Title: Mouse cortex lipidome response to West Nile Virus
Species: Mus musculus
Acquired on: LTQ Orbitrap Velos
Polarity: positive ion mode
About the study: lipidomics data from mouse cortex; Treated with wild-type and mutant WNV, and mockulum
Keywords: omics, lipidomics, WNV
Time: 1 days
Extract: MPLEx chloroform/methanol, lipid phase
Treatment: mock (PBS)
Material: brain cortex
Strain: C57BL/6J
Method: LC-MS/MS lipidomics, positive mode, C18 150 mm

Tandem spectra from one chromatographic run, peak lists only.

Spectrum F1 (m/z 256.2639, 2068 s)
Major: 238.1515, 239.1466
Moderate: 88.0798, 102.0446, 139.0113, 158.1079, 196.0677, 196.8902, 214.2185, 221.1508
Minor: 97.0909, 116.1121, 128.1732, 148.1545, 157.0903, 179.2217, 186.1784, 190.1189, 195.0204, 198.0539, 210.2283, 224.1897, 227.1173, 237.1636, 247.8174

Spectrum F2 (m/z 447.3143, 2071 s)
Major: 429.3030, 447.3134
Moderate: 233.0838
Minor: 166.0418, 178.0416, 204.0572, 221.0838, 222.0678, 226.2525, 348.2451, 411.3370, 412.2759, 430.2864

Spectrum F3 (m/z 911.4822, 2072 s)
Major: 509.2038, 527.2137
Moderate: 124.9374, 142.9479, 176.9922, 198.9741, 373.2111, 911.4797
Minor: 425.2651, 583.2404

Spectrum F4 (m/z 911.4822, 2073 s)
Major: 509.2141, 911.4939
Moderate: 510.1973
Minor: 527.2021, 893.4926

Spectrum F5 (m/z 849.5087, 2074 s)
Major: 385.1856, 831.6177
Moderate: 621.4757, 664.6600, 708.5916, 775.5902, 806.4883, 813.4889, 817.6327
Minor: 293.1570, 311.2193, 387.2918, 421.4608, 443.3738, 458.2924, 465.2643, 521.5209, 585.4783, 603.5096, 678.9149, 695.5098, 726.4846, 731.4393, 762.5764, 788.7080, 790.4883, 794.6453, 805.1614

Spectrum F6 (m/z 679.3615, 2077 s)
Major: 661.5006
Moderate: 307.2678, 308.9834, 339.2584, 451.4232, 487.3144, 525.5182, 623.0629, 643.5481, 660.3221, 662.5071, 665.5554
Minor: 309.8006, 319.8751, 324.2465, 328.3850, 341.2459, 421.2590, 453.4261, 529.1573, 548.3291, 549.4662, 563.2065, 591.5870, 605.5179, 614.7764, 642.5291, 656.7226

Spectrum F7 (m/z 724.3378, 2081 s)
Major: 625.5949, 626.4755, 706.5831
Moderate: 484.3412, 517.8169, 557.3881, 582.5206, 583.5981, 586.3038, 603.5288, 604.5186, 636.3063, 638.9432, 666.4333, 678.7742, 680.5179, 683.2585, 695.3556, 705.6813
Minor: 283.2888, 367.2096, 444.3607, 450.2887, 494.8412, 620.2000, 661.4680, 690.5359, 698.1306

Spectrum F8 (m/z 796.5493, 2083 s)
Major: 183.9637
Moderate: 737.4379, 778.5358
Minor: 496.4069, 613.4546, 637.5386, 655.5464, 753.6154

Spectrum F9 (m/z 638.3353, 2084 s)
Major: 582.2451
Moderate: 393.0850, 394.0891, 525.1757, 526.1837, 581.2434, 621.3093
Minor: 152.9256, 173.1349, 257.8388, 303.9748, 337.0262, 338.0291, 377.0920, 581.5737

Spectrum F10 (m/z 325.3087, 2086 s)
Major: 271.2628, 325.3071
Moderate: 95.0855, 109.1011, 253.2521
Minor: 97.1011, 103.0753, 111.1168, 123.1167, 137.1323, 139.1115, 149.1323, 151.1481, 233.2262, 235.2416, 251.2368

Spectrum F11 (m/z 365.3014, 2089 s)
Major: 347.3210
Moderate: 253.1997, 329.2764, 335.4153, 348.3702
Minor: 95.0713, 119.1579, 155.1358, 163.1339, 165.1973, 170.9517, 193.1233, 197.2274, 207.2103, 211.1964, 217.2593, 221.1375, 225.1014, 226.1674, 239.2379, 249.2118, 252.2601, 263.1736, 305.2803, 309.3622, 316.7112, 319.2286, 323.2891

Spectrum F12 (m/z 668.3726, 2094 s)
Major: 623.3166
Moderate: 510.1887, 511.1913, 567.2544, 622.3141
Minor: 223.0517, 271.2055, 272.2089, 273.2126, 279.1144, 280.1177, 281.1202, 335.1770, 336.1802, 337.1833, 434.1577, 435.1595, 454.1256, 455.1283, 509.1862, 566.2507

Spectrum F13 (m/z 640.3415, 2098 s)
Major: 623.3300
Moderate: 433.0746, 584.2889, 622.6939
Minor: 283.0945, 291.2817, 339.4064, 355.1702, 358.1957, 388.4332, 407.2492, 434.1885, 444.2326, 621.6418

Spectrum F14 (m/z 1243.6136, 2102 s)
Major: 622.3689, 623.2893
Moderate: 621.3112
Minor: 509.2220, 566.2971, 659.1838, 1225.7483, 1227.0585

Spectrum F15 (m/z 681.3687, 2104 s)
Major: 341.3232, 580.3615, 625.4687, 663.5697
Moderate: 203.0914, 227.1028, 277.1827, 285.0496, 366.2249, 397.4535, 437.8470, 501.3993, 542.8679, 565.2194, 579.5828, 596.3123, 622.5002, 645.7585, 649.4714
Minor: 223.1672

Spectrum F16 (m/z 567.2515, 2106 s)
Major: 567.2532
Moderate: 223.0512, 224.0545, 279.1131, 378.0927, 379.0957, 455.1289, 511.1913
Minor: 112.0887, 147.1154, 148.0230, 159.0801, 215.1424, 216.1455, 221.9367, 225.0583, 240.0488, 248.7716, 272.2079, 273.2114, 280.1182, 281.1198, 284.7376, 335.1763, 377.0915, 454.1279, 509.1722, 510.1893

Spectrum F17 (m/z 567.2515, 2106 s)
Major: 511.1973
Moderate: 510.1809
Minor: 215.1815, 216.2071, 271.3420, 272.2536, 273.1620, 280.1294, 281.1341, 335.2102, 336.1212, 337.1986, 378.1738, 379.0360, 454.1230, 455.2202, 509.4982

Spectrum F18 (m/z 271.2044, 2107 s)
Major: 215.1671
Moderate: 159.0906, 187.1044
Minor: 157.1066, 216.0248

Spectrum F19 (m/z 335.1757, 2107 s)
Major: 271.1956, 279.1372
Moderate: 222.9692, 243.1725, 277.1000
Minor: 159.0949, 192.9621, 197.1460, 204.8279, 213.1899, 215.1432, 231.1679, 249.0213, 281.1510, 283.0443, 295.1117

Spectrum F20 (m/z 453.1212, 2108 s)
Major: 223.0522, 453.1230
Moderate: 241.0628, 279.1150, 397.0604
Minor: 141.0701, 143.0858, 159.0807, 175.0158, 205.0415, 224.0556, 239.0472, 297.1255, 398.0649

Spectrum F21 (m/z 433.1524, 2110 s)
Major: 377.0948
Moderate: 215.1064, 245.0853, 279.1266, 321.0172
Minor: 159.1596, 187.0736, 223.0695, 378.1950

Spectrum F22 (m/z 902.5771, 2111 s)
Major: 815.4884
Moderate: 531.4208, 642.6046, 680.5249, 717.6439, 825.3566, 866.6875, 902.5779
Minor: 286.9387, 523.0852, 566.3439, 752.2064, 813.5364, 816.6005, 817.5511, 834.1124

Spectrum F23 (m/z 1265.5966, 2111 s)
Major: 644.3456, 645.2744
Moderate: 643.4150
Minor: 646.2886

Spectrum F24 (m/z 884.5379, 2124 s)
Major: 797.4955, 884.5314
Moderate: 463.1215, 600.2577, 601.3738, 602.7670, 623.5546, 624.4629, 678.3665, 798.7272, 812.5627, 866.5868
Minor: 183.9841, 253.1705, 421.3296, 500.5692, 508.3368, 578.4048, 799.7622, 860.7582, 867.5551

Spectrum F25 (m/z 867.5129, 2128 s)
Major: 385.3954, 506.2725, 607.5913, 809.7511
Moderate: 282.9468, 421.1571, 477.4019, 505.4553, 565.4492, 583.7643, 584.4377, 585.4874, 635.5040, 682.5004, 695.6190, 723.4795, 725.5730, 727.5928, 729.4017, 742.3124, 757.2444, 758.5798, 770.8801, 780.5544, 825.5537, 831.7302, 849.5802, 862.2144

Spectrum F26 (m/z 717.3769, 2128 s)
Major: 219.1739
Moderate: 97.0757, 163.1109, 184.0736, 217.1579
Minor: 175.7941, 177.0906, 272.7364, 282.9913, 304.9875, 309.8320, 312.2782, 349.9257, 482.1916, 509.1560, 585.5629

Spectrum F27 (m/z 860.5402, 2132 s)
Major: 184.0730
Moderate: 185.0767, 207.9976, 576.2291, 677.4733
Minor: 101.0154, 120.9662, 123.1169, 167.9799, 185.9888, 186.0775, 209.0015, 258.8462, 261.7881, 264.0845, 342.2625, 397.1943, 442.7998, 463.7978, 465.2367, 508.2752, 526.2857, 675.5222, 701.4778, 703.9071, 719.4845, 801.4681, 817.4591

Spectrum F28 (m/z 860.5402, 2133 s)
Major: 773.4832, 801.4839, 842.5382
Moderate: 465.3060, 508.3899, 526.4446, 576.2513, 675.6346, 715.6353, 719.5791, 737.6233, 762.6066, 816.6708, 817.5798, 824.6064
Minor: 183.9836, 208.0140, 379.2521, 524.5415, 577.2803, 653.7197, 664.5524, 674.9222, 704.5422, 708.3424, 760.5693, 799.5834, 804.6003

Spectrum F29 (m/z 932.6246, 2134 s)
Major: 621.3271
Moderate: 648.3757, 771.6761, 791.6044, 792.4254, 813.5204, 845.6210, 847.3898, 855.2556, 874.8816, 889.6638, 914.5076
Minor: 341.2075, 465.4807, 486.4252, 523.3794, 589.2975, 592.2753, 605.2312, 769.7637, 780.5314, 809.6193, 831.4877, 834.7174, 850.3383, 873.3850, 896.3672, 913.3749

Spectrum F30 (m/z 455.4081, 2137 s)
Major: 399.1229
Moderate: 223.2011, 224.0786, 233.0622, 286.2607, 395.4457, 397.3187, 398.0747, 400.1039, 437.3676
Minor: 141.9981, 187.1593, 199.1671, 225.0831, 227.0108, 263.1994, 272.9688, 280.1972, 282.2353, 323.3474, 324.0898, 334.9196, 343.1887, 353.2198, 371.1265, 383.4352, 393.3552, 438.3577
